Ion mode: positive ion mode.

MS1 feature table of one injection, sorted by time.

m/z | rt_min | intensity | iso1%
526.066 | 2.77 | 1.4e4 | -
507.933 | 2.77 | 1.2e4 | 77
761.573 | 2.77 | 1.2e4 | -
381.201 | 2.77 | 9.4e3 | 45
657.333 | 2.77 | 9.1e3 | -
456.484 | 2.77 | 8.9e3 | -
781.384 | 2.77 | 8.2e3 | -
580.086 | 2.77 | 6.8e3 | -
761.380 | 2.77 | 6.7e3 | -
343.131 | 2.77 | 6.7e3 | -
656.833 | 2.77 | 6.5e3 | -
781.131 | 2.77 | 5.5e3 | 144
532.666 | 2.77 | 4.0e3 | -
772.779 | 2.77 | 4.0e3 | 99
526.468 | 2.77 | 3.7e3 | -
494.259 | 2.77 | 3.4e3 | -
492.650 | 2.78 | 9.1e3 | -
495.767 | 2.78 | 8.9e3 | 50
492.450 | 2.78 | 7.8e3 | -
381.455 | 2.78 | 6.6e3 | -
492.849 | 2.78 | 6.6e3 | -
615.557 | 2.78 | 6.6e3 | -
239.966 | 2.78 | 5.9e3 | -
615.310 | 2.78 | 5.7e3 | 78
257.979 | 2.78 | 4.4e3 | -
607.972 | 2.78 | 3.8e3 | 105
493.056 | 2.78 | 3.7e3 | -
456.237 | 2.78 | 1.1e4 | 45
397.225 | 2.78 | 8.6e3 | 50
544.625 | 2.78 | 4.4e3 | -
693.840 | 2.78 | 3.4e3 | -
248.223 | 2.79 | 1.2e4 | -
420.762 | 2.79 | 1.2e4 | 42
455.574 | 2.79 | 1.0e4 | 81
682.857 | 2.79 | 4.5e3 | 72
403.213 | 2.79 | 3.7e3 | -
674.870 | 2.79 | 3.6e3 | 84
626.305 | 2.79 | 3.6e3 | -
481.746 | 2.79 | 1.4e4 | -
245.138 | 2.79 | 4.2e3 | -
